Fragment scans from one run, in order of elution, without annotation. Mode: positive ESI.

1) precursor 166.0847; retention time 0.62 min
m/z 77.0233[4], 78.0271[3], 79.0400[6], 91.0430[12], 93.0585[9], 95.0392[13], 96.0460[2], 103.0432[100], 104.0470[7], 105.0345[19], 107.0375[4], 119.0680[2], 120.0721[61], 121.0749[6].

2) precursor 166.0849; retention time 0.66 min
m/z 77.0234[19], 79.0366[3], 91.0418[23], 93.0578[6], 95.0383[11], 102.0340[4], 103.0436[100], 104.0455[4], 105.0340[17], 107.0389[2], 118.0556[2], 119.0647[2], 120.0718[81], 121.0738[12].

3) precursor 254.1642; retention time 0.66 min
m/z 98.0460[4], 99.0514[2], 111.0627[2], 125.0650[8], 154.0690[1], 166.1248[1], 167.1125[15], 168.1124[8], 194.1243[8], 195.1096[100], 196.1124[13], 197.1167[2], 237.1319[1], 254.1617[4].

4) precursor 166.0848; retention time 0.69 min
m/z 77.0228[8], 79.0382[7], 91.0409[11], 93.0546[6], 95.0368[16], 96.0419[3], 102.0366[3], 103.0433[100], 104.0452[5], 105.0353[12], 107.0356[4], 119.0640[4], 120.0726[75], 121.0725[11].

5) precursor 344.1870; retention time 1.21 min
m/z 84.0310[10], 102.0496[8], 114.0863[8], 116.0620[100], 152.0504[9], 185.1164[6], 199.0948[8], 201.1179[34], 209.0847[12], 220.1158[8], 227.1013[27], 228.1120[7], 230.1092[22], 235.1060[7].

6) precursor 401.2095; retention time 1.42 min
m/z 70.0496[14], 128.0838[7], 130.0540[5], 145.0505[5], 155.0756[16], 157.1224[5], 170.0504[5], 173.0865[5], 187.0640[8], 197.1258[7], 205.0706[8], 215.1319[5], 284.1309[9], 302.1311[100].

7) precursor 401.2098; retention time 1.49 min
m/z 70.0462[16], 127.0731[21], 155.0768[20], 159.0776[8], 169.1260[26], 173.0807[7], 175.1161[8], 180.1026[8], 188.0632[9], 198.1289[8], 205.0756[14], 302.1349[100], 303.1391[14], 313.1262[8].

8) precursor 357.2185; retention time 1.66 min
m/z 70.0498[17], 86.0836[18], 115.0759[7], 129.0938[7], 130.0427[27], 147.0720[37], 183.1413[14], 184.1206[8], 188.0684[7], 213.1521[7], 227.1006[72], 244.1308[100], 245.1354[21], 246.1251[7].

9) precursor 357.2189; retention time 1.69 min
m/z 70.0494[10], 86.0832[18], 130.0436[19], 147.0708[76], 148.0700[11], 181.0973[5], 183.1418[9], 188.0772[4], 227.1037[20], 228.1081[5], 244.1290[100], 245.1307[15], 246.1403[4], 293.1983[4].

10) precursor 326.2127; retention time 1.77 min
m/z 70.0482[17], 72.0574[3], 86.0831[3], 103.0501[2], 116.0659[5], 172.0428[4], 183.1437[5], 190.0267[3], 211.1334[4], 211.7885[2], 212.1411[3], 213.1207[100], 214.1231[15], 257.0824[3].

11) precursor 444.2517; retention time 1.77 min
m/z 70.0467[13], 140.0672[11], 147.0672[18], 184.1028[6], 185.1605[7], 188.0656[27], 205.0876[7], 213.0877[19], 215.1349[17], 226.1136[11], 230.1108[100], 231.1136[8], 244.1293[16], 331.1648[9].

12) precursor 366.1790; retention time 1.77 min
m/z 84.0639[10], 110.0640[57], 136.0696[56], 147.0379[15], 166.0547[17], 202.0787[10], 203.1009[100], 204.0992[13], 211.1026[9], 221.1380[9], 224.1244[11], 234.1229[10], 235.1178[22], 251.1438[13].

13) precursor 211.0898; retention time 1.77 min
m/z 84.0639[3], 138.1223[3], 140.0428[4], 142.0490[4], 154.1007[4], 168.0620[100], 169.0652[5], 181.0711[4], 182.0759[16], 183.0873[30], 184.0920[4], 196.0584[40], 197.0810[4], 211.0867[52].

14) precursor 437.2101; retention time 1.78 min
m/z 86.0808[10], 136.0652[81], 140.1333[10], 159.1342[12], 185.0901[17], 188.0671[40], 203.0982[100], 204.1009[11], 205.0926[14], 207.1168[25], 211.0841[11], 211.1489[10], 213.1264[12], 295.9103[13].

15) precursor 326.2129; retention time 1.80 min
m/z 70.0466[13], 86.0810[8], 98.0494[7], 116.0601[6], 130.0366[4], 142.1324[4], 146.0193[6], 172.0394[4], 183.1426[11], 184.1485[6], 195.1037[4], 213.1209[100], 214.1264[11], 215.1325[7].

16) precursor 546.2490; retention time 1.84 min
m/z 70.0482[12], 157.0880[20], 169.0585[12], 185.0878[30], 187.1037[20], 203.1015[16], 215.1360[26], 230.1090[31], 235.0932[37], 236.0940[10], 245.0818[10], 314.1340[11], 332.1425[100], 333.1476[18].

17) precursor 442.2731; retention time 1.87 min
m/z 70.0488[13], 86.0821[11], 133.0510[6], 147.0706[9], 173.1233[8], 183.1418[4], 185.1602[10], 213.0870[18], 230.1132[100], 231.1151[8], 233.0700[3], 244.1270[30], 245.1282[3], 329.1788[4].

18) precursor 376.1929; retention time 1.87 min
m/z 70.0496[17], 125.0653[19], 153.0907[19], 155.0783[13], 166.0438[20], 181.0961[31], 183.0687[12], 199.1068[22], 229.1550[65], 230.1467[19], 239.1373[70], 294.1742[27], 312.1907[100], 313.1887[33].

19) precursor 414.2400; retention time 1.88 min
m/z 70.0487[15], 143.1055[20], 147.0705[54], 171.1275[12], 198.1116[15], 203.0992[23], 212.1136[16], 213.1220[50], 214.1205[16], 227.0973[11], 244.1281[100], 245.1297[14], 284.1228[13], 375.0926[12].

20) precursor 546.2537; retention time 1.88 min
m/z 171.0995[15], 185.0909[18], 195.0754[12], 199.1039[19], 200.1084[12], 203.0942[25], 215.1348[100], 217.0811[12], 230.1109[44], 235.0937[18], 244.1276[13], 245.0821[13], 316.1841[29], 331.1617[18].

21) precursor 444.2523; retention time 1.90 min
m/z 70.0483[16], 86.0834[18], 130.0411[11], 147.0687[58], 169.1292[10], 173.1251[38], 185.1642[14], 201.1218[9], 213.0870[24], 227.0996[23], 230.1122[91], 231.1131[9], 244.1290[100], 245.1247[11].

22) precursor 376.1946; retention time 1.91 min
m/z 125.0639[31], 155.0784[14], 181.0942[26], 200.0724[14], 203.0952[10], 217.0969[14], 229.1509[100], 233.1204[11], 239.1387[38], 241.1584[12], 267.1368[23], 294.1810[29], 312.1900[73], 313.1863[18].

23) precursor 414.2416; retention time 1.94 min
m/z 70.0486[11], 72.0636[2], 86.0824[12], 115.0779[4], 130.0435[25], 143.1120[11], 147.0709[55], 148.0746[6], 213.1214[15], 214.1268[2], 226.1165[2], 227.1025[14], 244.1287[100], 245.1317[14].

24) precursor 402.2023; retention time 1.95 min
m/z 70.0506[8], 72.0656[13], 88.0260[8], 116.0612[44], 142.0440[15], 159.0708[100], 160.0768[12], 162.0832[8], 187.0657[56], 188.0736[10], 214.1144[8], 215.1368[11], 229.1503[11], 230.1480[10].

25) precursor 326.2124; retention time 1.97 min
m/z 70.0483[6], 85.0666[4], 86.0830[11], 116.0582[6], 131.9851[4], 183.1444[11], 190.0291[9], 197.1226[4], 207.0293[4], 213.1219[100], 214.1237[26], 215.1304[9], 229.1529[7], 302.1272[4].

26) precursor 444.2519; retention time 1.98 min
m/z 70.0473[7], 86.0830[5], 98.0454[6], 147.0699[42], 173.1255[12], 197.1261[9], 202.1244[5], 215.1371[5], 227.0965[8], 231.0945[26], 244.1306[100], 245.1295[18], 251.1381[6], 263.1056[7].

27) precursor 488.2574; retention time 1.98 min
m/z 120.0740[20], 130.0505[7], 147.0718[16], 157.0507[6], 171.0745[8], 182.0410[26], 217.1316[30], 229.1537[100], 244.1281[35], 245.1268[19], 246.0424[9], 263.0712[8], 341.1855[30], 342.1836[7].

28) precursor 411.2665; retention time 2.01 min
m/z 70.0483[14], 72.0644[4], 116.0615[17], 171.1441[14], 172.1468[2], 199.1380[3], 213.1219[100], 214.1253[13], 244.1325[1], 266.1097[1], 275.0425[1].

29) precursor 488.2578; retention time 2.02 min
m/z 70.0498[27], 120.0746[36], 147.0688[22], 171.0731[16], 183.1423[17], 217.1315[67], 218.1342[24], 229.1522[85], 244.1268[100], 245.1280[26], 246.0467[13], 261.1317[14], 341.1848[78], 342.1810[28].

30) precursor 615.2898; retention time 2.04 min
m/z 129.0902[5], 150.0518[10], 209.0898[6], 222.1203[7], 229.1530[13], 230.1130[8], 240.1239[11], 247.1109[100], 258.1103[9], 286.1357[5], 351.1673[9], 368.1628[8], 369.1765[11], 386.1650[4].

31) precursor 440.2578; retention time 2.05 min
m/z 167.0762[20], 183.1423[43], 184.1109[30], 195.0729[42], 196.0628[18], 211.1374[34], 212.1028[100], 213.0927[17], 229.1539[33], 230.1125[29], 245.1228[13], 297.1949[19], 326.2042[19], 327.1654[53].

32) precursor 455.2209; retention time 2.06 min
m/z 86.0573[11], 153.1370[16], 195.0756[9], 209.0150[10], 211.1443[12], 213.0862[19], 213.1546[9], 215.1353[100], 216.1385[17], 217.1580[9], 229.1047[19], 244.1287[15], 281.1224[9], 292.1290[12].

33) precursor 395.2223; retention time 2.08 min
m/z 70.0494[26], 110.0632[99], 155.0871[41], 180.1120[16], 183.1445[16], 217.1147[50], 220.1183[18], 235.1188[23], 249.0951[35], 266.1240[100], 267.1237[17], 284.1339[15], 363.1706[18], 364.1854[20].

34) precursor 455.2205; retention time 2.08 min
m/z 84.0312[8], 102.0422[5], 167.0755[11], 169.1294[8], 183.1445[7], 195.0850[4], 197.1219[6], 208.1040[7], 213.0885[6], 215.1362[100], 216.1410[12], 245.1130[7], 292.1250[4], 320.1143[4].

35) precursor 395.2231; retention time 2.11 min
m/z 70.0484[16], 110.0611[42], 155.0888[58], 181.0900[11], 208.1080[14], 217.1153[38], 221.1033[20], 235.1160[13], 245.1083[23], 249.0998[45], 266.1235[100], 322.1827[14], 328.1408[12], 339.2055[16].

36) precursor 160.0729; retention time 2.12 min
m/z 105.0336[9], 113.0063[8], 115.0416[6], 116.0534[6], 117.0553[5], 132.0683[11], 137.0643[4], 142.0569[6], 144.0392[8], 160.0711[100].

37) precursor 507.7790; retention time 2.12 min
m/z 110.0630[23], 183.1450[13], 217.1176[100], 237.1139[12], 246.1188[15], 266.1244[43], 314.1726[56], 315.1768[11], 345.1674[22], 346.1550[18], 363.1797[49], 473.2262[16], 474.2090[29], 491.2361[13].

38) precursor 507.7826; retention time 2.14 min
m/z 70.0492[18], 110.0618[18], 191.0802[19], 208.1057[15], 217.1160[100], 237.1164[17], 266.1252[38], 314.1732[56], 328.1789[17], 345.1700[22], 346.1564[21], 363.1779[44], 473.2283[17], 474.2094[38].

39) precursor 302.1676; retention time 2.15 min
m/z 70.0477[62], 84.0321[17], 109.0635[14], 130.0482[25], 136.0726[35], 147.0717[44], 169.1298[100], 197.1268[44], 215.1138[18], 227.0999[34], 233.1281[60], 236.1386[18], 244.1257[56], 245.1315[23].

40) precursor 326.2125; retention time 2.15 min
m/z 70.0492[47], 146.0272[15], 172.0412[15], 180.1121[10], 181.0935[12], 183.1459[45], 184.1435[10], 207.0992[15], 208.1060[43], 213.1196[26], 214.1211[12], 215.1350[53], 229.1537[100], 276.1683[12].

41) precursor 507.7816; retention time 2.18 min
m/z 110.0601[24], 155.0874[25], 191.0795[34], 213.1244[22], 217.1168[100], 218.1182[29], 237.1192[18], 266.1279[43], 314.1699[96], 346.1555[49], 363.1773[68], 364.1726[20], 474.2164[39], 491.2428[30].

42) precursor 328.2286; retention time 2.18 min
m/z 70.0497[18], 116.0605[4], 181.0950[5], 183.1447[13], 190.0307[5], 208.1085[8], 209.0929[3], 213.1196[8], 215.1363[21], 226.1146[3], 229.1534[100], 230.1552[15], 276.1672[3], 322.1843[3].

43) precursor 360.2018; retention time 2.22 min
m/z 84.0352[10], 85.0670[7], 86.0831[14], 104.0432[12], 130.0593[7], 132.0881[9], 201.1146[10], 217.1331[11], 219.1154[7], 229.1538[100], 230.1493[7], 281.1130[7], 331.1802[7], 354.2458[9].

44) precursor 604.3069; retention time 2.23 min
m/z 136.0690[25], 169.1285[60], 197.1268[37], 227.1035[36], 229.1502[22], 233.1285[64], 244.1284[52], 245.1172[27], 261.1226[100], 314.1751[14], 326.1696[62], 360.1931[26], 441.2387[20], 489.2337[22].

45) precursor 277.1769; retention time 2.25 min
m/z 70.0492[92], 84.0314[35], 86.0828[54], 98.0475[22], 130.0459[31], 147.0701[38], 151.1160[22], 169.1297[74], 183.1474[80], 197.1274[35], 211.1428[100], 227.1002[20], 244.1310[27], 264.2057[35].

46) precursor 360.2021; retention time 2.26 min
m/z 70.0478[16], 86.0813[4], 104.0458[4], 116.0631[4], 142.0878[5], 148.1230[4], 153.0904[6], 183.1416[5], 217.1385[6], 229.1539[100], 230.1520[12], 231.1557[5], 247.1103[9], 360.1970[11].

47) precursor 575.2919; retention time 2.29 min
m/z 120.0729[40], 198.1219[18], 216.0986[25], 217.1309[83], 218.1357[17], 226.1187[35], 234.1085[18], 244.1298[15], 245.1268[57], 314.1339[17], 323.1735[13], 331.1612[67], 428.2162[100], 429.2179[14].

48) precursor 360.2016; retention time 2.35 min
m/z 70.0493[10], 104.0418[9], 181.0918[5], 183.1409[4], 201.1031[3], 229.1533[100], 230.1571[12], 231.1565[1], 247.1140[2], 263.1393[2], 294.1782[1], 312.1929[4].

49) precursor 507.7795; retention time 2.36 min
m/z 70.0484[28], 110.0605[19], 155.0880[17], 191.0762[30], 208.1032[36], 217.1162[100], 235.1169[30], 237.1145[16], 266.1242[44], 314.1718[77], 315.1743[23], 346.1541[25], 363.1778[46], 474.2139[50].

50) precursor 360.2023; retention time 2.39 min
m/z 70.0484[15], 104.0436[8], 120.0758[2], 156.0937[2], 181.0924[2], 183.1445[4], 201.1083[3], 213.1216[2], 229.1531[100], 230.1597[11], 231.1520[2], 263.1392[2], 290.7257[1], 312.1900[2].

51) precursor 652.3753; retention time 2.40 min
m/z 181.0946[9], 208.1066[9], 209.0958[7], 213.1263[11], 217.1179[58], 229.1493[15], 230.1130[14], 244.1304[17], 276.1669[10], 310.2011[9], 314.1717[100], 315.1776[16], 339.2010[18], 634.3598[13].

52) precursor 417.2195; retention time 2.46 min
m/z 70.0496[8], 103.0440[3], 116.0631[14], 120.0708[17], 127.0785[35], 128.0808[4], 155.0757[100], 156.0849[6], 217.1347[7], 229.1566[4], 245.1272[4], 263.1429[3], 274.1465[5], 302.1512[8].

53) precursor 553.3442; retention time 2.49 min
m/z 167.0780[6], 183.1449[12], 184.1060[7], 195.0735[7], 211.1419[14], 212.1013[29], 229.1547[100], 230.1556[11], 239.1387[6], 309.1485[16], 325.1887[19], 326.1794[9], 343.1983[10], 440.2514[18].

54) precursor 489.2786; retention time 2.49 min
m/z 70.0485[11], 116.0619[16], 136.0691[26], 183.1463[55], 211.1432[63], 233.1276[100], 234.1320[8], 245.1278[8], 261.1241[60], 262.1244[9], 263.1390[14], 279.1355[31], 374.2070[8], 376.1854[13].

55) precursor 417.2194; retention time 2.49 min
m/z 116.0654[7], 120.0720[12], 127.0800[58], 128.0867[8], 132.0731[5], 155.0750[100], 156.0777[13], 183.0582[5], 183.1445[8], 195.0732[5], 217.1320[8], 245.1286[9], 274.1513[9], 353.1627[5].

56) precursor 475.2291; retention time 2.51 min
m/z 86.0810[12], 102.0433[8], 110.0576[8], 130.0807[8], 154.0505[9], 155.0819[7], 171.0720[16], 183.1427[10], 221.1032[7], 229.1508[100], 230.1545[10], 263.1383[14], 338.1403[7], 363.7125[10].

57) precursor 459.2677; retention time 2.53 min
m/z 70.0491[7], 98.0477[8], 126.0504[6], 166.0778[2], 167.1104[3], 169.1299[29], 195.1092[5], 197.1245[24], 198.1273[2], 213.1202[5], 263.1399[100], 264.1421[14], 360.1947[92], 361.1944[19].

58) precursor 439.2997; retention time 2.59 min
m/z 70.0497[10], 86.0828[9], 98.0475[7], 116.0628[6], 126.0494[4], 183.1461[71], 184.1505[6], 211.1422[66], 212.1471[6], 229.1538[100], 230.1545[9], 324.2279[3], 326.2097[70], 327.2105[10].

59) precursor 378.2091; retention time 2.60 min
m/z 70.0479[32], 86.0824[34], 120.0712[13], 157.0567[17], 167.0751[27], 175.0668[17], 183.1466[14], 184.0997[17], 203.0627[25], 212.1009[45], 229.1546[100], 230.1551[16], 298.1428[11], 309.1529[20].

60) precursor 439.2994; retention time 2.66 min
m/z 70.0486[10], 86.0827[9], 98.0490[3], 116.0626[12], 183.1462[93], 184.1493[9], 211.1430[100], 212.1447[9], 229.1535[23], 230.1558[2], 255.1667[2], 324.2282[6], 326.2078[10], 327.2108[2].

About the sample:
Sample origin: Pseudomonas aeruginosa
Acquired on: microTOF LC
Study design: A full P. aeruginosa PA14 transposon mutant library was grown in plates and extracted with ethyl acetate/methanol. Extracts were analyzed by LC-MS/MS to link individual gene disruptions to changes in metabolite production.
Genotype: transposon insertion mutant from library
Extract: ethyl acetate/methanol
Strain: PA14
Title: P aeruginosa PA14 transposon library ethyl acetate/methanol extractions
